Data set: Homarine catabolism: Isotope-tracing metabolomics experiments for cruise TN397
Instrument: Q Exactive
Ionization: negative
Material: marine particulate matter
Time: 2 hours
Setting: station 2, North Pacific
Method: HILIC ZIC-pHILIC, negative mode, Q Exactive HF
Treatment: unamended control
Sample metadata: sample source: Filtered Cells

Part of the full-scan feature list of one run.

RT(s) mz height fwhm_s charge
1182 205.1593 6.2e4 70 -
1182 141.0660 4.7e4 23 -
1182 226.9082 4.3e4 13 -
1184 203.0570 5.0e4 19 -
1184 153.0297 4.9e4 30 -
1184 118.0036 4.1e4 5 -
1185 117.0195 9.4e4 5 -
1185 115.0056 5.5e4 51 -
1185 84.0443 5.1e4 21 -
1185 256.9466 4.9e4 34 -
1185 82.9598 4.4e4 9 -
1186 155.0355 6.0e4 42 -
1186 121.0590 4.6e4 48 -
1186 199.0733 4.4e4 8 -
1187 94.0286 1.9e5 45 -
1187 87.0188 1.4e5 23 -
1187 110.0430 1.4e5 38 -
1187 99.0552 5.6e4 34 -
1187 169.0512 5.4e4 66 -
1187 146.0462 5.1e4 4 -
1187 176.0823 5.1e4 59 -
1187 66.0166 4.9e4 19 -
1187 126.0186 4.4e4 25 -
1187 103.0290 4.3e4 12 -
1187 131.0434 4.2e4 19 -
1188 93.0276 6.3e4 12 -
1188 196.0623 6.2e4 23 -
1188 127.0139 5.3e4 36 -
1188 139.0615 4.7e4 14 -
1188 137.0710 4.3e4 6 -
1189 185.0462 4.8e4 14 -
1191 96.0192 6.2e4 34 -
1192 61.0174 4.1e5 8 -
1192 173.1037 2.2e5 21 -
1192 214.0805 8.0e4 48 -
1192 109.9409 5.8e4 50 -
1193 61.0360 1.1e5 63 -
1193 92.0130 4.3e4 18 -
1195 61.0080 5.4e4 11 -
1195 68.0242 5.4e4 6 -
1195 131.0816 4.8e4 20 -
1196 144.0558 2.0e5 25 -
1196 114.0185 1.7e5 15 -
1196 123.0302 5.5e4 41 -
1196 153.0297 4.6e4 18 -
1197 137.9396 1.4e5 42 -
1197 172.0509 5.4e4 56 -
1197 124.0589 5.1e4 24 -
1198 117.0195 8.6e4 16 -
1198 124.0144 5.0e4 22 -
1199 168.0771 6.3e4 10 -
1199 165.0407 5.4e4 22 -
1199 182.0564 4.8e4 12 -
1199 203.0569 4.7e4 14 -
1199 147.0555 4.6e4 18 -
1202 122.0713 4.5e4 33 -
1203 76.9868 4.9e5 8 -
1203 112.0141 6.1e4 82 -
1203 122.0237 6.0e4 22 -
1203 168.0407 5.0e4 51 -
1203 92.0130 4.4e4 15 -
1203 136.0143 4.4e4 44 -
1203 103.0389 4.3e4 19 -
1203 61.0015 1.8e5 7 -
1203 232.0838 4.4e4 20 -
1203 102.0186 4.4e4 32 -
1204 219.0881 4.0e4 16 -
1205 118.0036 4.4e4 14 -
1206 61.0269 8.5e4 16 -
1206 214.0803 8.3e4 20 -
1206 93.0196 5.5e4 37 -
1206 208.9494 4.4e4 17 -
1207 101.0596 2.2e5 73 -
1207 136.9390 1.5e5 4 -
1207 155.0354 4.7e4 12 -
1208 193.9725 4.1e4 6 -
1209 199.0619 5.3e4 42 -
1209 207.9528 4.2e4 5 -
1211 230.1045 4.5e4 19 -
1212 239.1056 4.1e4 19 -
1212 83.0320 4.0e4 24 -
1213 125.0709 5.2e4 6 -
1213 68.0242 4.9e4 19 -
1214 117.0198 1.0e5 11 -
1214 99.0552 5.0e4 30 -
1214 170.0465 4.7e4 5 -
1215 61.1150 1.9e5 37 -
1215 158.0351 6.4e4 63 -
1215 121.0590 5.8e4 17 -
1215 155.0453 4.7e4 20 -
1215 108.0444 6.2e4 147 -
1215 141.0296 5.8e4 97 -
1215 217.0726 4.4e4 17 -
1219 61.0174 4.0e5 7 -
1219 136.9391 1.9e5 6 -
1219 112.0029 4.1e4 47 -
1221 61.0270 8.8e4 13 -
1221 80.0243 4.9e4 10 -
1222 167.0566 4.3e4 4 -
1222 165.0406 4.1e4 22 -
1223 117.0197 1.1e5 10 -
1223 158.0715 6.1e4 75 -
1223 182.0564 5.7e4 26 -
1223 118.0036 5.1e4 10 -
1223 196.0623 5.0e4 36 -
1223 147.0555 4.8e4 10 -
1223 83.0320 4.3e4 6 -
1223 153.0297 4.3e4 15 -
1224 112.0505 4.3e4 34 -
1225 172.9761 8.8e4 70 -
1225 243.0997 4.6e4 12 -
1226 207.9529 4.2e4 16 -
1226 135.0383 4.1e4 11 -
1227 123.0382 4.5e4 8 -
1227 124.0581 4.4e4 8 -
1228 150.9585 6.0e4 28 -
1228 94.9631 5.5e4 89 -
1228 131.0434 4.2e4 11 -
1228 76.9902 4.5e5 239 -
1228 80.9157 1.7e5 67 -
1228 78.9177 1.1e5 20 -
1228 92.9588 1.0e5 29 -
1228 162.0301 5.1e4 9 -
1228 121.0590 4.3e4 16 -
1228 124.0138 4.1e4 6 -
1228 113.0233 4.1e4 15 -
1229 93.0002 4.8e4 43 -
1230 133.9841 1.9e5 276 -
1230 61.2216 4.3e4 19 -
1231 127.0139 5.6e4 28 -
1233 82.9598 4.2e4 7 -
1236 139.0616 4.4e4 18 -
1237 61.0359 1.1e5 36 -
1238 107.0367 6.6e4 7 -
1238 256.9466 4.6e4 29 -
1239 117.0195 1.0e5 15 -
1239 204.0886 8.4e4 6 -
1239 135.0383 4.9e4 11 -
1239 144.0194 4.1e4 17 -
1239 207.0883 4.0e4 14 -
1240 61.0087 8.9e4 16 -
1240 226.9055 5.4e4 10 -
1240 243.0999 4.7e4 19 -
1241 102.0549 5.1e4 15 -
1243 84.0443 4.7e4 37 -
1243 126.0186 4.4e4 22 -
1245 99.0076 4.4e4 19 -
1247 112.9981 1.5e5 146 -
1247 122.0713 6.6e4 50 -
1247 203.0569 5.4e4 5 -
1247 232.0839 4.8e4 21 -
1247 123.0666 4.5e4 17 -
1248 138.0663 2.6e5 66 -
1248 94.0286 2.3e5 79 -
1248 114.0185 2.0e5 57 -
1248 139.0503 1.6e5 71 -
1248 108.0556 1.5e5 19 -
1248 199.0733 5.8e4 15 -
1248 168.0406 5.6e4 11 -
1248 153.0296 5.4e4 16 -
1248 169.0512 5.3e4 32 -
1248 176.0822 5.3e4 11 -
1248 118.0035 5.2e4 12 -
1248 153.0660 5.0e4 19 -
1248 122.0237 4.9e4 14 -
1248 199.0619 4.4e4 13 -
1250 125.0710 4.3e4 38 -
1250 185.0461 4.1e4 7 -
1251 61.0024 9.2e4 13 -
1251 93.0002 5.4e4 26 -
1252 228.0696 5.5e4 24 -
1253 214.0805 8.8e4 9 -
1253 208.9495 4.9e4 18 -
1254 172.0509 5.2e4 48 -
1254 96.0192 4.3e4 19 -
1254 215.0094 4.3e4 5 -
1254 96.9763 6.2e4 27 -
1255 61.0173 4.6e5 7 -
1255 122.0356 3.4e5 8 -
1256 143.1068 1.5e5 36 -
1256 93.0276 5.7e4 38 -
1256 113.0233 4.6e4 16 -
1256 164.0651 4.2e4 8 -
1256 168.0770 4.1e4 17 -
1257 69.0163 5.2e4 14 -
1257 102.0185 5.0e4 17 -
1258 82.9598 5.4e4 63 -
1258 82.0480 4.3e4 10 -
1259 87.0075 2.1e5 193 -
1260 148.0620 5.6e4 23 -
1262 115.0057 6.1e4 101 -
1262 103.0389 4.8e4 21 -
1263 117.0196 1.3e5 17 -
1263 61.0271 8.6e4 10 -
1263 61.0368 6.5e4 5 -
1263 162.0301 5.8e4 40 -
1263 147.0555 5.7e4 24 -
1263 185.0461 4.1e4 8 -
1264 61.0045 7.4e4 8 -
1265 92.9588 6.6e4 82 -
1266 146.0462 4.4e4 14 -
1266 135.0383 4.4e4 7 -
1266 180.0409 4.2e4 16 -
1267 158.0716 6.5e4 8 -
1267 218.0678 6.5e4 14 -
1267 283.2643 6.5e4 23 -
1267 96.0192 6.0e4 33 -
1267 110.0368 4.6e4 21 -
1267 103.0290 4.0e4 8 -
1267 217.0726 4.0e4 37 -
1268 172.0621 1.8e5 36 -
1268 185.0826 9.3e4 9 -
1268 94.0399 8.4e4 19 -
1268 155.0355 6.7e4 9 -
1268 167.0567 6.5e4 34 -
1268 170.0465 6.5e4 18 -
1268 203.0570 5.6e4 42 -
1268 199.0619 5.5e4 12 -
1268 232.0841 5.5e4 10 -
1268 181.0725 5.4e4 12 -
1268 207.0883 5.1e4 16 -
1268 137.0710 4.7e4 7 -
1268 227.0576 4.6e4 4 -
1269 218.1046 4.0e4 8 -
1270 176.0571 5.5e4 74 -
1270 136.0142 4.7e4 32 -
1271 84.0443 4.3e4 26 -
1271 176.0652 4.0e4 9 -
1271 151.0698 4.0e4 6 -
1272 143.1068 1.4e5 15 -
1272 176.0822 5.3e4 20 -
1273 68.0242 5.3e4 6 -
1273 146.0462 5.3e4 12 -
1273 189.0413 4.8e4 10 -
1273 190.0616 4.6e4 44 -
1274 117.0197 1.3e5 20 -
1274 69.0163 5.3e4 15 -
1274 88.0393 4.1e4 33 -
1274 114.0550 4.1e4 7 -
1275 61.0266 7.4e4 8 -
1275 126.0663 5.5e4 9 -
1275 225.0891 4.8e4 27 -
1275 164.0651 4.7e4 36 -
1275 123.0666 4.0e4 7 -
1277 185.0462 6.3e4 19 -
1277 122.0237 5.7e4 18 -
1277 163.0506 4.3e4 12 -
1279 92.0130 5.4e4 23 -
1279 230.1046 4.7e4 53 -
1279 168.0770 4.5e4 18 -
1280 150.9586 4.7e4 12 -
1280 113.0233 4.1e4 15 -
1283 228.0697 5.8e4 13 -
1284 127.0139 4.7e4 19 -
1285 123.0383 6.6e4 90 -
1285 93.0194 5.8e4 19 -
1285 93.0002 5.3e4 19 -
1285 169.0513 4.5e4 9 -
1286 147.0555 5.5e4 10 -
1286 168.0407 5.2e4 33 -
1288 134.9809 2.1e5 172 -
1288 219.0885 5.0e4 7 -
1289 207.9530 4.4e4 6 -
1289 226.9025 4.3e4 25 -
1289 205.1593 4.1e4 26 -
1290 61.0270 9.7e4 27 -
1290 157.0112 6.0e4 25 -
1290 124.0393 4.5e4 15 -
1290 100.9981 4.4e4 16 -
1291 66.0166 5.8e4 12 -
1291 204.0886 5.7e4 49 -
1291 131.0433 4.3e4 26 -
1292 146.0350 1.9e5 98 -
1292 110.0430 1.7e5 116 -
1292 100.0393 1.4e5 187 -
1293 117.0194 1.0e5 8 -
1294 225.0891 5.1e4 31 -
1295 136.0142 5.0e4 7 -
1296 214.0808 9.8e4 22 -
1296 96.0192 5.9e4 7 -
1298 61.0368 6.2e4 6 -
1298 207.0882 4.9e4 20 -
1299 99.0188 4.0e5 309 -
1299 141.0660 7.1e4 6 -
1299 232.0838 5.4e4 35 -
1299 211.0733 5.3e4 8 -
1299 109.0033 5.0e4 19 -
1300 152.0457 2.1e5 97 -
1300 92.0324 1.4e5 13 -
1300 112.0505 6.4e4 15 -
1300 156.0405 5.3e4 12 -
1300 153.0297 5.0e4 44 -
1300 103.0389 4.8e4 15 -
1300 213.0873 4.6e4 10 -
1301 91.0389 6.2e4 41 -
1303 61.0087 1.3e5 35 -
1303 93.0002 4.7e4 11 -
1305 76.9901 3.9e5 8 -
1306 168.0772 5.5e4 14 -
1306 204.0886 5.3e4 16 -
1306 181.0725 4.1e4 16 -
1307 147.0555 6.0e4 31 -
1307 69.0163 6.0e4 23 -
1307 83.0320 4.9e4 19 -
1307 102.0185 4.9e4 50 -
1307 82.0480 4.9e4 30 -
1307 146.0463 4.5e4 12 -
1307 220.0835 4.5e4 12 -
1307 110.0368 4.0e4 8 -
1308 94.9631 4.9e4 25 -
1308 283.2644 4.4e4 13 -
1308 219.0883 4.0e4 7 -
1309 153.0296 6.6e4 6 -
1311 76.9901 3.7e5 9 -
1312 84.0079 1.9e5 90 -
1312 84.0443 5.5e4 52 -
1312 230.0680 4.1e4 12 -
1313 137.0540 6.9e4 87 -
1313 122.0237 5.4e4 32 -
1313 148.0619 5.4e4 16 -
1313 230.1045 5.3e4 13 -
1314 115.0025 4.2e4 10 -
1315 66.0166 6.0e4 15 -
1316 100.0392 1.4e5 17 -
1316 182.0564 5.7e4 75 -
1316 109.9409 5.6e4 30 -
1316 93.0195 4.9e4 50 -
1316 190.0616 4.7e4 17 -
1316 149.9618 4.7e4 20 -
1316 241.0843 4.3e4 8 -
1318 163.0504 4.1e4 7 -
1319 227.0575 5.3e4 18 -
1319 88.0392 5.1e4 13 -
1319 207.9528 4.6e4 9 -
1319 113.0233 4.3e4 28 -
1320 226.0731 4.8e4 20 -
1321 61.0175 3.4e5 10 -
1322 135.9441 2.4e5 81 -
1322 68.0242 5.4e4 4 -
1322 143.0704 4.3e4 9 -
1322 82.9598 5.3e4 24 -
1324 76.9901 4.5e5 47 -
1324 217.0727 5.6e4 18 -
1325 100.0392 1.4e5 15 -
1325 249.9704 5.3e4 13 -
1325 150.9586 4.3e4 53 -
1326 256.9466 6.1e4 76 -
1327 89.9797 6.0e4 57 -
1327 136.0142 5.0e4 9 -
1327 135.0383 4.7e4 58 -
1328 154.0614 1.2e5 7 -
1328 161.0825 9.0e4 43 -
1328 122.0237 6.5e4 19 -
1328 213.0880 6.0e4 7 -
1328 185.0462 5.4e4 9 -
1328 103.0290 5.0e4 15 -
1328 228.0696 5.0e4 7 -
1328 131.0433 4.5e4 10 -
1328 181.0725 4.2e4 21 -
1329 135.0554 1.5e5 113 -
1329 117.0197 1.2e5 10 -
1329 203.0570 6.2e4 25 -
1330 139.0503 1.6e5 20 -
1330 108.0386 1.3e5 30 -
1330 124.0134 6.3e4 7 -
1330 190.0616 5.9e4 42 -
1330 168.0771 5.5e4 12 -
1330 153.0660 4.4e4 11 -
1331 111.0553 4.4e5 101 -
1331 143.0354 7.9e4 16 -
1331 139.0615 4.5e4 14 -
1331 255.0998 4.2e4 14 -
1333 110.0354 3.7e5 4 -
1333 61.0020 1.0e5 7 -
1333 108.0322 4.2e4 16 -
1334 112.9981 1.6e5 13 -
1334 61.0270 1.0e5 35 -
1334 220.0837 5.6e4 23 -
1334 143.0452 5.0e4 26 -
1335 148.0620 5.2e4 7 -
1335 211.9120 4.0e4 6 -
1335 61.0087 1.6e5 20 -
1335 156.9423 4.3e4 6 -
1336 67.0289 2.7e5 140 -
1336 115.0502 7.0e4 8 -
1336 199.0619 6.2e4 65 -
1337 119.0353 7.2e4 77 -
1337 137.0711 5.9e4 27 -
1337 199.0734 4.3e4 9 -
1338 61.0006 5.0e5 148 -
1338 69.0163 5.8e4 10 -
1339 109.0033 6.0e4 28 -
1339 170.0465 4.4e4 25 -
1340 65.9973 4.4e5 131 -
1340 76.0028 2.6e5 65 -
1340 114.0185 2.2e5 91 -
1340 144.0558 2.0e5 147 -
1340 134.0713 1.6e5 41 -
1340 72.9919 1.5e5 78 -
1340 159.0304 1.1e5 22 -
